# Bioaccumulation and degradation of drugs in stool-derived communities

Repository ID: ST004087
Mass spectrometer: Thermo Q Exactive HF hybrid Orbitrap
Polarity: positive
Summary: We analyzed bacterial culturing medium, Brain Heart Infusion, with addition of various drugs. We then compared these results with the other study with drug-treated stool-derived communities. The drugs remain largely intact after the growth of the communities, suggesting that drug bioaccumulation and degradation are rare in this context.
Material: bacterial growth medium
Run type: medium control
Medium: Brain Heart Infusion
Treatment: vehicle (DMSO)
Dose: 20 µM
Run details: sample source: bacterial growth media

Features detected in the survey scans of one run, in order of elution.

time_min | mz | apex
2.67 | 183.1128 | 5.0e5
2.67 | 86.0443 | 4.8e5
2.67 | 293.1610 | 4.6e5
2.67 | 252.1807 | 4.4e5
2.67 | 255.1453 | 4.2e5
2.67 | 543.3151 | 4.0e5
2.67 | 129.0547 | 4.0e5
2.67 | 387.1877 | 3.5e5
2.67 | 86.0459 | 3.4e5
2.68 | 244.1293 | 4.3e6
2.68 | 527.2465 | 3.0e6
2.68 | 373.2810 | 2.8e6
2.68 | 281.1133 | 2.4e6
2.68 | 157.0609 | 1.8e6
2.68 | 562.2542 | 1.7e6
2.68 | 465.2824 | 1.5e6
2.68 | 262.1287 | 1.3e6
2.68 | 230.1138 | 1.1e6
2.68 | 314.1711 | 7.4e5
2.68 | 325.1491 | 7.0e5
2.68 | 412.1833 | 6.1e5
2.68 | 388.2075 | 4.7e5
2.68 | 767.3573 | 4.7e5
2.68 | 444.3183 | 4.0e5
2.68 | 498.3410 | 3.9e5
2.68 | 274.1509 | 3.7e5
2.68 | 559.3086 | 3.7e5
2.68 | 511.2877 | 3.5e5
2.69 | 306.1660 | 3.8e6
2.69 | 277.1396 | 1.6e6
2.69 | 268.1269 | 1.6e6
2.69 | 233.1498 | 1.3e6
2.69 | 546.2769 | 1.3e6
2.69 | 133.0609 | 9.1e5
2.69 | 388.1354 | 9.0e5
2.69 | 527.2820 | 8.9e5
2.69 | 589.3194 | 7.8e5
2.69 | 491.2829 | 5.8e5
2.69 | 407.2654 | 5.7e5
2.69 | 242.1137 | 4.7e5
2.69 | 615.3338 | 4.4e5
2.69 | 245.0973 | 3.9e5
2.69 | 524.2466 | 3.5e5
2.69 | 411.2239 | 3.5e5
2.69 | 591.3358 | 3.3e5
2.69 | 423.1978 | 2.0e6
2.69 | 280.2019 | 1.5e6
2.69 | 271.1289 | 1.4e6
2.69 | 118.0613 | 1.2e6
2.69 | 635.2832 | 8.8e5
2.69 | 382.2451 | 7.9e5
2.69 | 276.1378 | 7.4e5
2.69 | 565.2618 | 5.2e5
2.69 | 499.2880 | 5.2e5
2.69 | 61.5356 | 4.6e5
2.69 | 425.2507 | 4.6e5
2.69 | 857.4253 | 4.1e5
2.70 | 497.2722 | 3.4e6
2.70 | 290.1711 | 3.3e6
2.70 | 528.2305 | 2.2e6
2.70 | 374.2034 | 1.3e6
2.70 | 67.2895 | 7.2e5
2.70 | 363.1512 | 7.1e5
2.70 | 472.2402 | 6.4e5
2.70 | 460.2398 | 6.3e5
2.70 | 199.1077 | 5.7e5
2.70 | 492.2669 | 5.7e5
2.70 | 462.2563 | 5.6e5
2.70 | 270.1578 | 5.4e5
2.70 | 418.2298 | 5.3e5
2.70 | 67.2906 | 5.0e5
2.70 | 459.2451 | 4.1e5
2.70 | 376.1912 | 3.6e5
2.70 | 372.1878 | 3.5e5
2.70 | 459.1856 | 3.5e5
2.70 | 563.3031 | 3.1e5
2.71 | 755.3936 | 3.5e6
2.71 | 214.1186 | 2.3e6
2.71 | 83.0608 | 2.1e6
2.71 | 646.3411 | 1.0e6
2.71 | 121.0627 | 8.7e5
2.71 | 328.1979 | 8.6e5
2.71 | 377.2034 | 8.3e5
2.71 | 244.1658 | 8.0e5
2.71 | 530.2950 | 7.1e5
2.71 | 385.2080 | 6.9e5
2.71 | 391.2188 | 6.7e5
2.71 | 360.1877 | 6.3e5
2.71 | 158.1176 | 6.1e5
2.71 | 344.1344 | 5.8e5
2.71 | 508.2394 | 5.6e5
2.71 | 251.1139 | 5.1e5
2.71 | 451.2653 | 5.0e5
2.71 | 503.2827 | 4.9e5
2.71 | 125.0711 | 4.6e5
2.71 | 337.1997 | 4.4e5
2.71 | 148.0605 | 4.1e5
2.71 | 259.1408 | 3.6e5
2.71 | 61.7816 | 3.5e5
2.71 | 493.2510 | 3.5e5
2.71 | 210.0432 | 3.4e5
2.71 | 319.1503 | 3.3e5
2.71 | 330.1662 | 3.2e5
2.71 | 315.1662 | 3.9e6
2.71 | 466.2275 | 3.8e6
2.71 | 456.3183 | 2.1e6
2.71 | 278.1168 | 1.6e6
2.71 | 333.1768 | 1.5e6
2.71 | 84.0448 | 1.4e6
2.71 | 419.2137 | 1.1e6
2.71 | 373.2560 | 1.0e6
2.71 | 665.3145 | 8.2e5
2.71 | 892.4470 | 6.7e5
2.71 | 206.1024 | 5.9e5
2.71 | 671.3498 | 5.8e5
2.71 | 419.2429 | 5.7e5
2.71 | 775.3995 | 5.1e5
2.71 | 557.2932 | 5.0e5
2.71 | 425.1068 | 4.4e5
2.71 | 98.0604 | 4.3e5
2.71 | 393.1783 | 3.7e5
2.71 | 448.2401 | 3.6e5
2.71 | 636.2884 | 3.4e5
2.71 | 504.2663 | 3.3e5
2.71 | 336.1585 | 3.2e5
2.71 | 276.1462 | 3.2e5
2.71 | 338.1466 | 3.2e5
2.72 | 348.1767 | 3.7e6
2.72 | 304.1504 | 3.4e6
2.72 | 184.0717 | 2.9e6
2.72 | 381.1870 | 1.7e6
2.72 | 311.1239 | 1.6e6
2.72 | 361.2083 | 1.2e6
2.72 | 359.1926 | 1.0e6
2.72 | 288.1555 | 1.0e6
2.72 | 879.4574 | 9.8e5
2.72 | 170.1652 | 9.6e5
2.72 | 506.2347 | 9.6e5
2.72 | 545.2362 | 8.9e5
2.72 | 296.1241 | 7.6e5
2.72 | 297.1081 | 7.5e5
2.72 | 415.2190 | 7.5e5
2.72 | 513.3399 | 7.1e5
2.72 | 432.2454 | 7.1e5
2.72 | 529.2984 | 6.8e5
2.72 | 421.2559 | 6.6e5
2.72 | 272.1243 | 6.5e5
2.72 | 152.0568 | 5.7e5
2.72 | 260.1242 | 5.0e5
2.72 | 382.1606 | 4.9e5
2.72 | 606.2975 | 4.7e5
2.72 | 461.2241 | 4.3e5
2.72 | 399.2236 | 4.2e5
2.72 | 438.2347 | 4.1e5
2.72 | 344.2010 | 3.9e5
2.72 | 111.0597 | 3.9e5
2.72 | 582.2876 | 3.8e5
2.72 | 369.1757 | 3.7e5
2.72 | 586.3197 | 3.4e5
2.72 | 417.2902 | 3.2e5
2.72 | 295.1400 | 3.1e5
2.73 | 430.2296 | 3.8e6
2.73 | 571.3086 | 1.8e6
2.73 | 95.0607 | 1.3e6
2.73 | 422.2136 | 1.3e6
2.73 | 337.1607 | 1.2e6
2.73 | 391.2346 | 8.5e5
2.73 | 471.2563 | 8.0e5
2.73 | 290.1347 | 6.8e5
2.73 | 413.2027 | 5.7e5
2.73 | 609.2279 | 5.7e5
2.73 | 835.4183 | 5.2e5
2.73 | 188.0917 | 4.9e5
2.73 | 423.2600 | 3.8e5
2.73 | 231.1704 | 3.7e5
2.73 | 608.2968 | 3.4e5
2.73 | 390.1870 | 3.5e6
2.73 | 244.6471 | 2.7e6
2.73 | 528.2661 | 2.1e6
2.73 | 488.2880 | 1.8e6
2.73 | 662.3255 | 1.7e6
2.73 | 431.2135 | 1.7e6
2.73 | 134.0812 | 1.5e6
2.73 | 450.2560 | 1.5e6
2.73 | 868.4050 | 1.1e6
2.73 | 458.2246 | 1.1e6
2.73 | 284.1968 | 8.8e5
2.73 | 282.1813 | 6.8e5
2.73 | 430.3024 | 6.7e5
2.73 | 387.1510 | 6.5e5
2.73 | 193.1316 | 5.7e5
2.73 | 239.1137 | 5.3e5
2.73 | 274.1521 | 5.2e5
2.73 | 472.2041 | 4.4e5
2.73 | 278.1238 | 3.1e5
2.74 | 357.1770 | 3.0e6
2.74 | 91.5521 | 2.1e6
2.74 | 110.0715 | 1.6e6
2.74 | 212.1758 | 1.5e6
2.74 | 91.5540 | 1.4e6
2.74 | 362.1922 | 1.4e6
2.74 | 559.3271 | 1.2e6
2.74 | 247.1406 | 9.0e5
2.74 | 386.2036 | 5.6e5
2.74 | 377.1751 | 4.4e5
2.74 | 91.8030 | 3.7e5
2.74 | 280.1674 | 3.5e5
2.74 | 447.2087 | 3.5e5
2.75 | 157.0973 | 1.4e6
2.75 | 478.2301 | 1.3e6
2.75 | 129.1024 | 1.3e6
2.75 | 251.1502 | 1.2e6
2.75 | 416.2866 | 1.1e6
2.75 | 275.1350 | 1.1e6
2.75 | 516.2667 | 9.3e5
2.75 | 393.2497 | 9.2e5
2.75 | 64.7019 | 8.1e5
2.75 | 338.1349 | 7.0e5
2.75 | 284.1219 | 6.6e5
2.75 | 288.1667 | 6.6e5
2.75 | 474.3289 | 6.2e5
2.75 | 227.1391 | 4.9e5
2.75 | 223.1554 | 4.8e5
2.75 | 235.1189 | 4.5e5
2.75 | 64.7031 | 4.4e5
2.75 | 393.2249 | 4.3e5
2.75 | 234.1238 | 3.7e5
2.75 | 349.1608 | 3.6e5
2.75 | 496.7617 | 3.6e5
2.75 | 373.1357 | 3.4e5
2.75 | 310.1399 | 3.1e6
2.75 | 573.3145 | 2.4e6
2.75 | 595.3203 | 2.2e6
2.75 | 231.1107 | 1.7e6
2.75 | 543.2772 | 1.3e6
2.75 | 316.1504 | 1.2e6
2.75 | 263.1139 | 1.2e6
2.75 | 375.2389 | 9.8e5
2.75 | 459.2203 | 7.9e5
2.75 | 322.1433 | 7.0e5
2.75 | 218.1137 | 6.9e5
2.75 | 295.2493 | 6.9e5
2.75 | 279.1453 | 6.2e5
2.75 | 674.2998 | 5.7e5
2.75 | 458.3087 | 5.3e5
2.75 | 242.1248 | 5.0e5
2.75 | 224.1128 | 3.9e5
2.76 | 359.2653 | 3.5e6
2.76 | 437.2509 | 3.1e6
2.76 | 360.1500 | 2.7e6
2.76 | 345.2498 | 2.6e6
2.76 | 357.2497 | 1.8e6
2.76 | 687.3329 | 1.7e6
2.76 | 557.3660 | 1.4e6
2.76 | 659.3359 | 1.2e6
2.76 | 562.2726 | 9.1e5
2.76 | 370.2085 | 7.3e5
2.76 | 515.2831 | 7.3e5
2.76 | 212.1031 | 6.6e5
2.76 | 265.1296 | 5.9e5
2.76 | 638.4236 | 5.0e5
2.76 | 661.2858 | 5.0e5
2.76 | 240.1707 | 3.4e5
2.77 | 336.2282 | 3.5e6
2.77 | 374.6887 | 3.2e6
2.77 | 375.1882 | 3.1e6
2.77 | 142.0975 | 3.1e6
2.77 | 233.1497 | 1.8e6
2.77 | 304.1615 | 1.5e6
2.77 | 422.2494 | 1.5e6
2.77 | 287.1170 | 1.4e6
2.77 | 446.2244 | 1.3e6
2.77 | 124.0871 | 1.2e6
2.77 | 180.0867 | 8.9e5
2.77 | 499.2587 | 8.7e5
2.77 | 718.3619 | 7.0e5
2.77 | 254.6479 | 6.8e5
2.77 | 385.2557 | 6.0e5
2.77 | 404.7557 | 5.6e5
2.77 | 274.1763 | 4.7e5
2.77 | 647.3247 | 4.2e5
2.77 | 319.7156 | 3.3e5
2.77 | 300.1556 | 3.1e5
2.77 | 315.1556 | 3.1e5
2.77 | 465.1653 | 3.7e6
2.77 | 149.0267 | 3.4e6
2.77 | 368.2299 | 3.0e6
2.77 | 253.0933 | 2.5e6
2.77 | 274.0920 | 1.7e6
2.77 | 188.0352 | 1.4e6
2.77 | 331.0991 | 1.3e6
2.77 | 357.1882 | 1.3e6
2.77 | 653.3617 | 1.3e6
2.77 | 722.3178 | 1.2e6
2.77 | 432.2083 | 9.2e5
2.77 | 341.1821 | 7.2e5
2.77 | 334.1436 | 6.2e5
2.77 | 409.1820 | 4.4e5
2.77 | 289.1395 | 4.0e5
2.77 | 502.3233 | 3.5e5
2.78 | 376.1715 | 2.9e6
2.78 | 231.0977 | 2.1e6
2.78 | 364.1616 | 1.9e6
2.78 | 383.2040 | 1.8e6
2.78 | 502.2511 | 1.3e6
2.78 | 265.0850 | 1.1e6
2.78 | 179.1284 | 9.2e5
2.78 | 693.2492 | 8.8e5
2.78 | 303.1455 | 7.3e5
2.78 | 502.2162 | 6.6e5
2.78 | 454.1930 | 6.5e5
2.78 | 241.1295 | 5.1e5
2.78 | 299.6994 | 3.2e5
2.79 | 230.1861 | 3.7e6
2.79 | 340.1979 | 3.2e6
2.79 | 656.3805 | 2.6e6
2.79 | 263.1062 | 2.4e6
2.79 | 519.2294 | 2.2e6
2.79 | 328.6936 | 1.6e6
2.79 | 345.1769 | 1.3e6
2.79 | 423.2605 | 1.2e6
2.79 | 296.0655 | 1.1e6
2.79 | 623.3167 | 8.1e5
2.79 | 327.1662 | 7.8e5
2.79 | 433.1928 | 7.5e5
2.79 | 98.9847 | 6.2e5
2.79 | 484.2665 | 5.1e5
2.79 | 184.0733 | 3.7e6
2.79 | 389.2031 | 2.6e6
2.79 | 125.0000 | 2.5e6
2.79 | 477.2194 | 2.5e6
2.79 | 198.1237 | 2.0e6
2.79 | 545.3078 | 1.9e6
2.79 | 64.7776 | 1.3e6
2.79 | 650.3661 | 1.0e6
2.79 | 64.7787 | 9.8e5
2.79 | 467.2615 | 9.3e5
2.79 | 333.1657 | 8.9e5
2.79 | 442.2772 | 7.6e5
2.79 | 523.2258 | 6.9e5
2.79 | 241.6579 | 3.9e5
2.79 | 723.3204 | 3.8e5
2.80 | 252.1709 | 2.2e6
2.80 | 259.2757 | 1.6e6
2.80 | 551.2845 | 1.6e6
2.80 | 256.9524 | 1.4e6
2.80 | 361.1981 | 1.2e6
2.80 | 608.2962 | 1.0e6
2.80 | 289.1509 | 9.7e5
2.80 | 440.2256 | 8.9e5
2.80 | 303.1550 | 8.1e5
2.80 | 573.2883 | 6.1e5
2.80 | 136.0618 | 5.8e5
2.80 | 182.9852 | 5.2e5
2.80 | 836.9265 | 5.1e5
2.80 | 476.2353 | 4.2e5
2.81 | 109.0690 | 3.1e6
2.81 | 333.1920 | 2.5e6
2.81 | 329.1822 | 2.1e6
2.81 | 588.2990 | 1.9e6
2.81 | 325.0430 | 1.7e6
2.81 | 83.0608 | 1.3e6
2.81 | 239.1391 | 9.4e5
2.81 | 780.4976 | 8.9e5
2.81 | 408.1976 | 8.5e5
2.81 | 338.1827 | 8.3e5
2.81 | 61.0317 | 8.2e5
2.81 | 245.1261 | 7.2e5
2.81 | 297.1079 | 7.1e5
2.81 | 391.1822 | 6.9e5
2.81 | 438.2535 | 6.8e5
2.81 | 101.0712 | 5.7e5
2.81 | 423.2355 | 5.6e5
2.81 | 460.3132 | 5.5e5
2.81 | 72.0511 | 4.9e5
2.81 | 430.2771 | 4.8e5
2.81 | 390.7526 | 4.7e5
2.81 | 342.0698 | 4.4e5
2.81 | 97.0399 | 4.2e5
2.81 | 138.0914 | 3.5e5
2.81 | 227.1026 | 9.9e5
2.81 | 606.2614 | 8.2e5
2.81 | 292.1501 | 8.0e5
2.81 | 98.0240 | 7.6e5
2.81 | 61.0326 | 6.6e5
2.81 | 488.3076 | 4.9e5
2.81 | 63.2592 | 3.7e5
2.81 | 446.2981 | 3.4e5
2.82 | 116.0344 | 4.1e6
2.82 | 362.1558 | 2.8e6
2.82 | 319.1401 | 2.7e6
2.82 | 199.0827 | 1.6e6
2.82 | 436.2403 | 1.5e6
2.82 | 274.1398 | 1.3e6
2.82 | 398.2042 | 1.1e6
2.82 | 248.1242 | 1.1e6
2.82 | 74.0242 | 9.4e5
2.82 | 150.0761 | 9.3e5
2.82 | 387.1987 | 8.9e5
2.82 | 70.0293 | 8.8e5
